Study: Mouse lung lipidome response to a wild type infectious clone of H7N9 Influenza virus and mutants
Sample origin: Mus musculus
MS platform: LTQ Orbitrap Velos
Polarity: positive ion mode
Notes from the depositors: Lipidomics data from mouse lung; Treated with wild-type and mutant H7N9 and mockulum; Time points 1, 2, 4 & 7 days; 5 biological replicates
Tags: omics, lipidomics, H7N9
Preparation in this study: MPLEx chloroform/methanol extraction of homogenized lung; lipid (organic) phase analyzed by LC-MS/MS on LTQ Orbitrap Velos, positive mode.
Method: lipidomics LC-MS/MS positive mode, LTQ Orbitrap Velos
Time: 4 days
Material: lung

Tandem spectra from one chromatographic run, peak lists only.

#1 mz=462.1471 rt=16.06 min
LESS ABUNDANT	341.0200 457.4814 149.9652 397.1186 261.7445 297.3642 387.8881
ABUNDANT	100.1122 359.0308 149.0458

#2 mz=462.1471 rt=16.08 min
LOW ABUNDANCE	443.4029 445.9888 453.7710 402.0739 381.3096
LESS ABUNDANT	399.3249 417.2567
ABUNDANT	445.1714

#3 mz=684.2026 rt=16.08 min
LOW ABUNDANCE	223.0638 184.0732 295.1037 549.7576 100.1124 530.2324 343.8510 317.0413 386.8012
LESS ABUNDANT	225.0428 285.0097 299.0622 239.0952 400.9845 281.0510 418.9944 167.0554 475.0034
ABUNDANT	359.0285 341.0179 355.0696 221.0841 429.0884 149.0449

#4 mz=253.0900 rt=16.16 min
LOW ABUNDANCE	165.1874 169.1132 153.1175 115.1055 151.1197 141.1656 109.1015 211.8615 95.1200 179.1125 181.1818 137.0949 147.0464
LESS ABUNDANT	207.2262 193.0955 175.1026 197.1391 225.2476
ABUNDANT	235.2073 210.9842 195.0523

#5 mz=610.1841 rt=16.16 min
LOW ABUNDANCE	266.9993 167.0556 225.0427
LESS ABUNDANT	285.0099 221.0845 299.0619 149.0451 184.0734 281.0514 239.0950 400.9850 415.0370 418.9955 344.9764
ABUNDANT	355.0702

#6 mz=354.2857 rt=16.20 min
LOW ABUNDANCE	309.3079 267.0643
LESS ABUNDANT	336.3308
ABUNDANT	103.0492 175.0673 337.2284

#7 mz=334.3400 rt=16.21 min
LOW ABUNDANCE	212.2372 215.2572
LESS ABUNDANT	121.0923 213.2407 214.2442
ABUNDANT	334.3385 120.0890 119.0857

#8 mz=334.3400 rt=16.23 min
LESS ABUNDANT	113.0468 271.1487 111.0181 260.1404 292.9507 216.2732 215.1852 292.1019 222.0844 212.1723 99.0479 275.0439 141.1880 306.2273 186.9027 255.8990 274.1951 171.9750 278.0549 258.9862 148.9914
ABUNDANT	213.1506 316.2516 119.9938 119.0056 317.1787 214.2112 289.1144

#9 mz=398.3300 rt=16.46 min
LOW ABUNDANCE	311.2527 363.3118 310.3531 362.2269 295.3319 304.3417 325.3686 292.2004 214.2142 354.0285
LESS ABUNDANT	272.1283 271.0760 227.1572 381.1609 335.2488 199.1136 338.2303 340.0316 237.0041 352.2716 342.1631 322.8705 285.1420 281.1886
ABUNDANT	339.1945 299.0889 353.2249 380.1802

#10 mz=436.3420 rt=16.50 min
LOW ABUNDANCE	324.9193 322.9233 373.2592 306.1888 264.2497 392.0862 335.2655 378.1626 100.0564 246.2881 123.0378 111.0468
LESS ABUNDANT	282.2949 390.6521 419.3284
ABUNDANT	391.2785 418.2792 307.1483

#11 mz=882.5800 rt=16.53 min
LESS ABUNDANT	697.6052 255.1575 337.1626 293.1518 739.3837 317.2876 205.1149 235.1325 795.6450 820.4790 819.6418 738.1609 299.1100 780.2063 846.6492 381.2017 443.2614 513.4691 824.6007 539.4678 643.6097 796.2716 657.4625
ABUNDANT	865.5980 291.2894 249.0768 864.7008 335.3662

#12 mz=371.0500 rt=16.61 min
LOW ABUNDANCE	371.0548 353.0439 159.0150 192.8975 118.9838
LESS ABUNDANT	116.9681 329.0078 310.9970 268.9500
ABUNDANT	195.0360

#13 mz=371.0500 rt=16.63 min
LOW ABUNDANCE	111.0618 268.2064 325.3521 329.8127 161.0778 328.2469 283.0301
LESS ABUNDANT	353.2056 241.1247 195.0459 129.0120 147.0134 354.2606 295.0116 326.2718 311.0045
ABUNDANT	329.0144 259.1176 355.0981

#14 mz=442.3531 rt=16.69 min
LOW ABUNDANCE	396.1777 383.3328 337.2831 239.2754 269.2423 284.3266 283.2304 365.2247
LESS ABUNDANT	271.1399 424.3468 379.3631 425.4176 242.1704
ABUNDANT	397.3145

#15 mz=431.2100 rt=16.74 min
LOW ABUNDANCE	161.0729 210.9503 95.0259 337.1936 361.0264 311.2957 281.1305 320.9201 140.9867 343.0150 149.0441 318.9227
LESS ABUNDANT	98.9844 225.0442 208.9532 225.0676
ABUNDANT	431.2117

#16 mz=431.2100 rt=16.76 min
LOW ABUNDANCE	368.3555 319.8343 414.2497 342.0921 341.1017 415.1160 226.0770 281.1538 326.3037 321.9718 373.0552 98.9841 140.9650 155.0954
LESS ABUNDANT	343.0562 413.2043 375.1214 311.2409 237.0886 337.1948 160.9983 208.8538 386.0276 211.0754 371.0411
ABUNDANT	320.9107 225.0043 318.8902

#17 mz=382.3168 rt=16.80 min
LOW ABUNDANCE	308.1734 319.2235 324.0005 337.8794 208.8413 323.1754 327.6957 348.3011 223.1750 239.2161
LESS ABUNDANT	365.1693 326.9893 322.2261
ABUNDANT	103.0476 174.9993 337.1000 364.2754

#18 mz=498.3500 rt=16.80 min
LOW ABUNDANCE	104.1069 124.9999 480.3355
ABUNDANT	184.0732 185.0770 186.0776

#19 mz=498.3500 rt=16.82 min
LOW ABUNDANCE	478.3376 463.1849
LESS ABUNDANT	185.9712 443.0849 453.2802 481.3787 435.3120
ABUNDANT	480.3189 183.9890 184.9933

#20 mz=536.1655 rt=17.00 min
LOW ABUNDANCE	147.0659 225.0431 355.0702 184.0734 503.1088
LESS ABUNDANT	344.9765 359.0294 167.0555 221.0844 223.0637 341.0183 326.9657 239.0952
ABUNDANT	299.0622 281.0516 149.0450 415.0371

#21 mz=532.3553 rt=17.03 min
LOW ABUNDANCE	319.1093 100.1123
LESS ABUNDANT	487.2979
ABUNDANT	375.1725 431.2350

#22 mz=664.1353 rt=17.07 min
LESS ABUNDANT	619.4479 629.6818 479.5120 518.3488 604.3174 601.6113 606.5236 565.7119 618.4156 184.0894 566.4852 438.9228 522.2110 567.5411 547.7632 636.2314 497.5231 622.1884 590.3033 648.6302 471.4430 165.0802 332.7981
ABUNDANT	621.5487 646.5170 647.5140 608.4889 607.4519

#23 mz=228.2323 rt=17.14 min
LOW ABUNDANCE	140.9981 112.1353 201.0486 156.1771 181.2002 157.1825 199.1942 185.1819
LESS ABUNDANT	186.0451 193.2243 169.0470 192.2353 102.0877 200.2133 170.0793 198.2531 170.9288 152.8113 183.2089 165.9727 126.8957
ABUNDANT	210.1628 211.2260

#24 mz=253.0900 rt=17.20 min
LOW ABUNDANCE	211.8587 125.1257 155.1245 225.2303 151.1531 149.1080 236.1790 183.1617 113.0931 135.0160 209.1055 153.0497 207.9873
LESS ABUNDANT	217.2435 207.1527 193.0577 197.1426 177.0816 179.0890 171.1058
ABUNDANT	235.1452 210.9272 194.9663

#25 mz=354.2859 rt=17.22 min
LOW ABUNDANCE	309.2203 267.1148
LESS ABUNDANT	336.1738
ABUNDANT	103.0540 175.0227 337.1828

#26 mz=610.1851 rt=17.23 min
LOW ABUNDANCE	266.9987 167.0556 489.0536
LESS ABUNDANT	221.0844 299.0620 149.0449 281.0515 239.0948 400.9846 184.0733 415.0365 418.9965 344.9771
ABUNDANT	355.0700 285.0098

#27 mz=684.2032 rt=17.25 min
LOW ABUNDANCE	209.0118 429.0936 266.9981 583.2242 268.9796 227.0212 183.1579 392.0202 392.6881 369.3571 96.0756
LESS ABUNDANT	239.0950 299.0619 400.9840 281.0519 167.0554 223.0641 184.0729 418.9956 324.9859 342.9961
ABUNDANT	359.0287 341.0180 149.0448 221.0843 285.0098 225.0429 355.0694

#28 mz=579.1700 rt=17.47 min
LOW ABUNDANCE	279.0530 561.4077 570.6219 497.1856
LESS ABUNDANT	523.0906 433.1474 335.1373
ABUNDANT	549.1552

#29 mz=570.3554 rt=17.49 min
LOW ABUNDANCE	507.3548 385.3171 525.4496 465.3253
LESS ABUNDANT	553.3844 183.9304 371.2418
ABUNDANT	552.3118

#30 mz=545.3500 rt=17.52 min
LOW ABUNDANCE	444.6659 247.0637 200.2256 200.2110 101.9199
LESS ABUNDANT	185.0771 146.9821 545.3434 471.8651 486.2670 542.7020 232.9666 200.8343 361.3627
ABUNDANT	184.0732 104.1071

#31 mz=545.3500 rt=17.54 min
LOW ABUNDANCE	255.2328 404.2426 415.3145 461.1956
LESS ABUNDANT	459.3115 485.2680 487.5283 441.3840 509.5422 185.0643 207.9805 501.7136 499.4679 484.4364 482.4945 284.3130 498.1875 510.1549 469.0072 536.7690 526.5648 416.2912 383.2804
ABUNDANT	527.3921 528.3644 500.4305 184.0471 486.2274

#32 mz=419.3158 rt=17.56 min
LOW ABUNDANCE	387.3920 402.6871 356.2914 345.4051 251.2236 289.2289 273.7168 109.1360 319.2656 349.2010 225.1617 163.0262 282.9867 383.9793 247.2431 339.2708 317.1110 359.7952
LESS ABUNDANT	363.2766 361.3222 148.9754 359.1658 374.2967 377.2442
ABUNDANT	275.1283 127.0584 293.1920 401.3776

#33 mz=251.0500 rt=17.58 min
LOW ABUNDANCE	167.1769 181.2246 163.1984 109.1022 113.0336 206.1706 115.1301 177.1019 210.1810 223.1910
LESS ABUNDANT	215.1920 175.0180 195.0832 209.2373 205.2300 191.1942 123.1562 193.1520 149.0744 155.0975 135.1451 165.1499 159.1267 207.2268 234.2592
ABUNDANT	233.1926

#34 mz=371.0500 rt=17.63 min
LOW ABUNDANCE	353.0446 159.0151 118.9839 192.8977 252.9554
LESS ABUNDANT	116.9683 329.0082 310.9976 268.9503 371.0552
ABUNDANT	195.0363

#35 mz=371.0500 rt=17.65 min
LOW ABUNDANCE	268.3020 326.1588 354.0154 325.2435 269.0569 253.0782 313.1595 111.0602
LESS ABUNDANT	353.1743 194.9725 241.1514 129.0557 146.9721 310.9691 295.0787 330.0890 352.1787
ABUNDANT	328.9746 259.1397 355.0574

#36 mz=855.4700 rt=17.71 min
LOW ABUNDANCE	837.6449 727.1072 671.0328 795.3822 782.0902
LESS ABUNDANT	614.2756
ABUNDANT	726.2688 670.2358

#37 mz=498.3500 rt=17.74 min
LOW ABUNDANCE	106.1108 315.2797
LESS ABUNDANT	186.0778 498.3459 105.1105 480.3359
ABUNDANT	184.0733 104.1071 185.0771

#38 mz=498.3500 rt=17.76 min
LOW ABUNDANCE	478.3641 481.2642
LESS ABUNDANT	183.9833 185.0399 104.0600 186.0013
ABUNDANT	480.3374 479.3769

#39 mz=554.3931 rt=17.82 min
LOW ABUNDANCE	497.0869 495.5826 537.4858 498.3395 455.4124 327.2106 449.4160 494.2506
LESS ABUNDANT	413.3683 509.4421 536.3727 491.4358
ABUNDANT	496.3951

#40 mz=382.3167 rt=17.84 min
LOW ABUNDANCE	326.3375 294.0887 318.2858 340.1047 290.1637 280.9924 349.2119 152.1145 141.0580 194.0812 100.1367 319.1874 252.1775 287.1371
LESS ABUNDANT	365.3195 322.1759 346.3557 324.2791 347.2963
ABUNDANT	103.0822 175.0592 337.2215 364.2386

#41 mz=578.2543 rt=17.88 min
LOW ABUNDANCE	208.9299 109.1016 430.1533 240.0979 490.2341 462.2836 100.1123 238.0836 480.2957 292.0034 210.9462 121.1009
LESS ABUNDANT	283.9990 507.2412 489.2314 459.2478 294.0186 102.0915 281.9825 184.0728 249.9937 525.2527 252.0086 265.9872
ABUNDANT	268.0036 322.0145 104.1071 262.9410

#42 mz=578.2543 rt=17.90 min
LOW ABUNDANCE	560.9454 323.9829 520.3500 294.0165 267.8918 517.3131 533.2459 323.0009 501.2144
LESS ABUNDANT	488.1958 518.3113
ABUNDANT	560.2278 321.9520

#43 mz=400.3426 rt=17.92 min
LOW ABUNDANCE	301.1580 343.3541 356.1656
LESS ABUNDANT	85.0138 239.2353 240.1313 383.2788
ABUNDANT	400.3473 341.2393 342.2553

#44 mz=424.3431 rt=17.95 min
LOW ABUNDANCE	270.2785 221.1385 361.2711 230.1867 281.3152 312.3832
LESS ABUNDANT	406.2839 263.1555 379.1894 366.2411 245.1792
ABUNDANT	365.2551 407.3107

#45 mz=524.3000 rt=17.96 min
LOW ABUNDANCE	419.3469 507.3300 461.3594
LESS ABUNDANT	185.0278 339.3099 479.3096 186.0134 478.3670 496.3742
ABUNDANT	184.0563 506.3680 505.4031

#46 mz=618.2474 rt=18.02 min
LOW ABUNDANCE	575.4564 475.3318 555.4071 582.2427 537.3962 415.2608 226.9165 166.9038 583.4548 500.4348 207.9394 335.3398
LESS ABUNDANT	601.3650 345.9822 516.2955 288.9188 573.4117 559.3934 558.4357 343.9363 273.1609 541.1267 291.1880
ABUNDANT	574.4128 600.2209 225.9824 478.3512 305.9308

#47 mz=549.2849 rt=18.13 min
LOW ABUNDANCE	449.3892 419.4986 280.2506 498.5906 293.1247 175.1196 139.1210
LESS ABUNDANT	504.3167 493.3095 532.3680 491.3952 489.4713 486.4452 461.2665 468.5659 195.0597 507.1732 488.3171 450.4631 495.2888 503.4044 239.2108 513.6047 123.1220 490.2867 181.1719
ABUNDANT	531.3791 540.8267

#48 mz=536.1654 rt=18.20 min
LOW ABUNDANCE	184.0733 326.9665 225.0428 147.0657 104.1072 355.0694 503.1085
LESS ABUNDANT	344.9764 359.0287 221.0845 167.0556 341.0177 223.0635 239.0951
ABUNDANT	299.0620 281.0514 149.0450 415.0370

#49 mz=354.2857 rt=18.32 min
LOW ABUNDANCE	309.2459 266.9534
LESS ABUNDANT	336.3115
ABUNDANT	103.0284 175.0046 337.2216

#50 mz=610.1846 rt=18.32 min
LOW ABUNDANCE	344.9760 266.9994 167.0553 100.1121 262.0819
LESS ABUNDANT	221.0843 299.0618 149.0450 184.0734 281.0514 239.0951 400.9848 415.0362 418.9957
ABUNDANT	355.0699 285.0098

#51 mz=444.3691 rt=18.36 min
LESS ABUNDANT	144.9900 239.0694 426.3480 265.2278 247.2993 225.1145 283.2263 337.2363 409.3761 429.2068 269.1500 297.2327 290.3589 363.2834 281.2592 386.3018 384.1347 257.1977 167.0948 356.2928 368.3862 339.2969 345.1364
ABUNDANT	399.2603 385.2605 367.2749 381.2126 427.2547
